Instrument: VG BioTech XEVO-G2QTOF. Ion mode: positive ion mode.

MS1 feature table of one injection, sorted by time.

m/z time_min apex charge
176.884 0.86 3.9e2 -
116.034 0.87 5.8e2 -
310.807 0.87 4.1e2 -
472.872 0.87 2.9e2 -
214.056 0.87 4.2e2 -
120.065 0.87 7.9e2 1
310.819 0.87 3.6e2 -
181.072 0.87 3.2e2 -
109.031 0.88 7.0e2 -
310.813 0.88 5.0e2 -
98.987 0.88 3.6e2 -
223.976 0.88 5.5e2 -
81.034 0.88 4.4e2 -
131.038 0.88 4.3e2 -
357.026 0.88 3.0e2 -
163.059 0.88 4.3e2 -
184.065 0.88 3.5e2 -
176.103 0.88 6.7e2 -
286.141 0.88 5.6e2 -
116.070 0.88 4.6e2 -
399.148 0.88 4.0e2 -
134.081 0.89 6.1e2 -
118.086 0.89 6.4e2 -
285.016 0.89 3.6e2 -
163.062 0.89 5.7e2 -
131.034 0.89 3.3e2 -
243.028 0.89 3.2e2 -
99.044 0.90 7.2e2 -
261.037 0.90 6.4e2 -
479.011 0.90 3.3e2 1
305.998 0.90 2.9e2 -
325.019 0.90 5.6e2 -
223.062 0.90 2.9e2 -
197.959 0.90 3.1e2 -
215.972 0.90 3.9e2 -
332.968 0.91 2.9e2 -
295.007 0.91 3.6e2 -
455.120 0.91 3.8e2 1
225.017 0.91 3.7e2 -
322.016 0.91 3.1e2 -
130.966 0.91 2.9e2 -
173.021 0.91 4.4e2 -
513.025 0.91 3.5e2 -
120.080 0.91 3.4e2 -
331.957 0.91 5.0e2 -
128.951 0.91 4.6e2 -
369.911 0.92 3.5e2 -
247.055 0.92 4.2e2 -
158.964 0.92 3.5e2 -
158.960 0.92 4.0e2 -
233.982 0.92 6.9e2 -
166.086 0.92 5.3e2 -
426.046 0.93 3.2e2 -
293.063 0.93 4.8e2 -
173.020 0.93 3.4e2 -
186.075 0.93 4.2e2 -
517.002 0.93 3.6e2 -
289.101 0.93 3.2e2 -
131.052 0.93 3.0e2 -
343.132 0.94 5.4e2 -
279.050 0.94 6.9e2 -
157.012 0.94 6.4e2 -
174.040 0.94 5.3e2 -
187.108 0.94 6.4e2 -
294.006 0.94 5.9e2 -
544.137 0.94 5.0e2 -
441.098 0.94 3.5e2 -
175.058 0.94 3.3e2 -
205.119 0.94 3.1e2 -
95.049 0.94 4.8e2 -
143.031 0.94 3.5e2 -
384.083 0.94 6.2e2 -
723.190 0.94 6.0e2 1
271.081 0.94 4.8e2 -
544.152 0.94 3.5e2 -
541.649 0.95 5.9e2 -
247.060 0.95 5.8e2 -
838.117 0.95 4.3e2 -
140.995 0.95 3.8e2 -
190.109 0.95 3.2e2 -
657.067 0.95 3.1e2 -
783.218 0.95 2.9e2 -
433.015 0.95 2.9e2 -
204.087 0.95 7.1e2 -
225.017 0.95 6.4e2 -
476.162 0.95 5.7e2 -
143.034 0.95 4.6e2 -
836.126 0.95 6.3e2 -
723.200 0.95 6.3e2 1
113.025 0.95 5.2e2 -
198.149 0.95 4.6e2 -
959.206 0.95 3.2e2 -
788.653 0.95 3.1e2 -
370.084 0.95 6.6e2 2
113.023 0.95 4.1e2 -
276.122 0.95 3.6e2 -
304.149 0.95 2.9e2 -
256.082 0.95 7.1e2 -
174.038 0.95 5.8e2 -
441.103 0.95 4.8e2 -
175.109 0.95 4.3e2 -
276.116 0.95 3.8e2 -
101.023 0.95 3.4e2 -
432.169 0.95 3.3e2 -
230.994 0.95 3.2e2 -
523.192 0.95 3.1e2 -
378.021 0.95 3.0e2 -
310.092 0.95 7.9e2 -
150.078 0.95 5.8e2 -
577.105 0.95 4.6e2 -
712.204 0.95 4.4e2 2
128.107 0.95 3.1e2 -
133.049 0.95 3.0e2 -
370.079 0.96 7.4e2 -
348.070 0.96 6.5e2 1
410.015 0.96 4.6e2 -
102.053 0.96 3.9e2 -
335.074 0.96 3.3e2 -
146.050 0.96 3.2e2 -
738.135 0.96 7.9e2 -
144.101 0.96 4.7e2 -
664.123 0.96 4.0e2 -
219.102 0.96 3.4e2 -
136.075 0.96 3.1e2 -
147.066 0.96 7.6e2 -
712.193 0.96 5.6e2 -
277.933 0.96 4.1e2 -
838.130 0.96 4.0e2 -
147.079 0.96 4.0e2 -
476.155 0.96 3.1e2 -
289.092 0.96 6.1e2 -
157.015 0.96 5.8e2 -
650.215 0.96 4.5e2 -
381.038 0.96 3.3e2 -
174.042 0.96 2.9e2 -
102.091 0.96 4.1e2 -
354.111 0.96 4.1e2 -
147.063 0.97 4.2e2 -
175.025 0.97 3.6e2 -
133.140 0.97 3.4e2 -
805.173 0.97 3.2e2 -
128.069 0.97 3.1e2 -
241.151 0.97 3.0e2 -
378.026 0.97 3.0e2 -
246.059 0.97 5.3e2 -
368.000 0.97 3.9e2 -
168.989 0.97 3.7e2 -
486.027 0.97 3.6e2 -
150.980 0.97 3.1e2 -
397.039 0.97 7.8e2 -
174.076 0.97 7.6e2 -
723.196 0.97 3.4e2 -
230.990 0.97 4.6e2 -
410.009 0.97 3.9e2 -
276.996 0.97 3.5e2 -
304.151 0.97 3.3e2 -
531.069 0.98 5.9e2 -
104.107 0.98 3.5e2 -
147.075 0.98 4.9e2 -
129.016 0.98 6.2e2 -
89.023 0.98 4.3e2 -
837.114 0.98 3.9e2 -
141.958 0.98 3.7e2 -
369.007 0.98 3.4e2 -
405.004 0.98 7.1e2 -
306.008 0.98 3.8e2 -
175.022 0.98 3.2e2 -
180.052 0.98 3.3e2 -
294.007 0.98 3.1e2 -
384.073 0.98 3.0e2 -
346.048 0.99 5.9e2 -
460.213 0.99 5.1e2 -
463.058 0.99 3.6e2 -
306.002 0.99 5.1e2 -
531.061 0.99 3.5e2 -
405.011 0.99 6.1e2 -
72.081 0.99 7.3e2 -
277.934 0.99 7.1e2 -
324.016 0.99 5.7e2 1
230.991 1.00 5.2e2 -
322.960 1.00 4.3e2 -
368.007 1.00 3.5e2 -
233.980 1.00 3.1e2 -
286.915 1.00 5.2e2 -
172.063 1.00 3.2e2 -
175.025 1.00 2.9e2 -
322.977 1.00 5.3e2 -
104.106 1.01 3.1e2 -
116.071 1.01 3.9e2 -
157.013 1.01 7.2e2 -
463.066 1.01 2.9e2 -
174.074 1.01 2.9e2 -
129.015 1.02 4.1e2 -
837.138 1.02 3.0e2 -
109.028 1.02 3.2e2 -
261.035 1.02 3.2e2 -
396.037 1.03 7.5e2 -
229.976 1.03 4.1e2 -
160.061 1.03 3.5e2 -
310.096 1.03 5.3e2 -
85.032 1.03 4.1e2 -
275.983 1.04 4.6e2 -
285.905 1.04 3.0e2 -
229.972 1.04 3.3e2 -
285.915 1.04 3.0e2 -
116.068 1.04 3.0e2 -
216.968 1.04 3.9e2 -
172.061 1.04 3.0e2 -
495.007 1.04 5.7e2 -
130.124 1.04 3.5e2 -
230.992 1.05 5.3e2 -
405.008 1.05 4.7e2 -
368.008 1.05 3.4e2 -
141.016 1.05 4.9e2 -
145.047 1.08 3.1e2 -
159.944 1.08 2.9e2 -
229.970 1.08 2.9e2 -
130.967 1.08 3.3e2 -
275.975 1.08 3.2e2 -
141.960 1.08 3.7e2 -
189.034 1.08 3.1e2 -
113.962 1.09 3.2e2 -
160.060 1.09 6.9e2 -
202.948 1.09 5.4e2 -
172.094 1.09 4.9e2 -
89.023 1.09 6.0e2 -
291.017 1.09 3.8e2 -
286.916 1.09 5.8e2 -
160.062 1.09 5.0e2 -
293.009 1.10 3.8e2 -
251.071 1.10 4.1e2 -
309.095 1.10 6.5e2 -
159.947 1.10 3.5e2 -
275.979 1.10 4.0e2 -
177.039 1.11 3.4e2 -
160.058 1.11 3.3e2 -
113.965 1.11 3.1e2 -
231.968 1.11 6.2e2 -
172.098 1.11 5.3e2 -
206.958 1.11 4.5e2 -
229.971 1.11 3.8e2 -
89.023 1.11 6.0e2 -
187.001 1.11 3.3e2 -
379.966 1.11 3.1e2 -
229.976 1.12 3.9e2 -
177.956 1.12 3.8e2 -
189.037 1.12 4.4e2 -
150.057 1.12 3.4e2 -
405.010 1.12 3.2e2 -
113.964 1.13 5.0e2 -
177.952 1.13 3.4e2 -
278.976 1.13 5.5e2 -
310.090 1.13 4.0e2 -
141.021 1.13 3.8e2 -
277.027 1.13 3.2e2 -
229.972 1.13 3.7e2 -
310.096 1.13 3.2e2 -
275.986 1.13 3.3e2 -
293.004 1.14 3.6e2 -
286.914 1.14 3.4e2 -
380.976 1.14 3.9e2 -
172.098 1.14 3.5e2 -
150.058 1.14 4.5e2 -
381.082 1.15 3.0e2 -
175.025 1.15 6.3e2 -
131.033 1.15 3.0e2 -
335.945 1.16 3.5e2 -
179.047 1.16 6.4e2 -
95.013 1.16 5.0e2 -
229.977 1.16 3.0e2 -
379.968 1.16 6.6e2 -
322.966 1.16 3.7e2 -
175.022 1.17 6.5e2 -
309.096 1.17 5.0e2 -
131.032 1.17 3.7e2 -
277.973 1.17 4.7e2 -
202.951 1.18 7.2e2 -
201.956 1.18 4.4e2 -
131.035 1.18 5.5e2 -
174.073 1.18 3.2e2 -
291.953 1.19 3.2e2 -
437.976 1.19 5.9e2 -
438.978 1.19 4.7e2 -
379.973 1.20 3.0e2 -
141.958 1.20 7.6e2 -
201.958 1.21 5.0e2 -
177.038 1.21 4.6e2 -
72.081 1.21 4.4e2 -
394.982 1.21 2.9e2 -
174.076 1.21 4.1e2 -
140.005 1.21 3.1e2 -
202.950 1.22 7.0e2 -
335.937 1.23 6.0e2 -
140.005 1.23 3.2e2 -
124.040 1.23 3.5e2 -
291.954 1.24 4.7e2 -
124.038 1.24 4.6e2 -
130.052 1.24 4.3e2 -
335.978 1.25 6.2e2 -
128.951 1.25 3.8e2 -
287.980 1.25 3.1e2 -
438.980 1.25 7.0e2 -
438.989 1.26 4.4e2 -
394.994 1.26 3.0e2 -
219.096 1.27 3.1e2 -
309.090 1.27 3.7e2 -
130.047 1.28 3.6e2 -
205.953 1.28 3.4e2 -
277.033 1.28 5.0e2 -
139.050 1.29 3.3e2 -
335.982 1.29 4.0e2 -
172.097 1.29 3.6e2 -
160.062 1.29 4.0e2 -
277.030 1.29 3.6e2 -
160.098 1.29 2.9e2 -
113.964 1.29 3.5e2 -
335.978 1.30 4.0e2 -
130.021 1.30 3.2e2 -
348.068 1.30 3.4e2 -
348.072 1.31 4.5e2 -
438.972 1.31 3.1e2 -
175.020 1.32 3.5e2 -
140.007 1.32 3.4e2 -
133.031 1.32 7.1e2 -
130.022 1.32 3.7e2 -
291.953 1.33 4.3e2 -
113.963 1.33 3.1e2 -
233.061 1.33 7.1e2 -
409.019 1.33 3.7e2 -
148.058 1.33 3.0e2 -
202.952 1.33 7.4e2 -
158.961 1.33 6.3e2 -
141.958 1.34 7.7e2 -
130.966 1.35 4.7e2 -
201.957 1.35 5.8e2 -
201.955 1.36 7.4e2 -
128.948 1.36 3.9e2 -
251.070 1.36 4.2e2 -
130.051 1.37 5.7e2 -
202.948 1.37 5.3e2 -
181.046 1.39 3.5e2 -
230.995 1.39 4.9e2 -
394.989 1.39 4.1e2 -
263.953 1.40 7.2e2 -
291.950 1.40 4.2e2 -
113.964 1.40 3.0e2 -
140.006 1.41 3.4e2 -
277.035 1.42 3.3e2 -
251.068 1.42 4.5e2 1
409.018 1.42 3.1e2 -
202.952 1.45 6.5e2 -
394.987 1.45 5.1e2 -
409.024 1.45 4.2e2 -
215.015 1.45 4.0e2 -
291.956 1.46 4.6e2 -
287.982 1.46 3.4e2 -
233.062 1.46 5.6e2 -
201.952 1.46 4.4e2 -
128.953 1.47 3.4e2 -
310.084 1.47 3.4e2 -
193.036 1.47 3.5e2 -
201.956 1.48 6.8e2 -
394.983 1.48 7.6e2 -
409.021 1.48 7.1e2 -
215.015 1.48 3.7e2 -
394.989 1.48 7.1e2 -
287.979 1.49 3.2e2 -
202.954 1.49 4.9e2 -
291.951 1.49 6.1e2 1
409.016 1.50 7.3e2 -
130.021 1.50 7.1e2 -
68.997 1.50 3.2e2 -
439.976 1.51 4.2e2 -
407.027 1.51 3.2e2 -
215.019 1.51 4.9e2 -
233.058 1.51 3.2e2 -
190.070 1.51 2.9e2 -
212.007 1.51 3.1e2 -
148.060 1.52 6.7e2 -
215.014 1.52 5.0e2 -
394.985 1.52 6.3e2 -
140.006 1.53 6.3e2 -
193.034 1.53 4.2e2 -
201.956 1.54 6.7e2 -
287.982 1.55 3.2e2 -
179.048 1.56 3.1e2 -
263.957 1.56 7.4e2 -
130.966 1.56 3.8e2 -
201.955 1.57 4.7e2 -
182.080 1.57 6.7e2 -
165.054 1.60 3.6e2 -
437.974 1.61 3.9e2 -
172.061 1.61 3.3e2 -
263.960 1.62 5.9e2 -
148.061 1.62 4.8e2 -
201.954 1.63 3.3e2 -
202.949 1.63 5.1e2 -
121.064 1.63 2.9e2 -
113.964 1.64 3.1e2 -
202.952 1.65 5.8e2 -
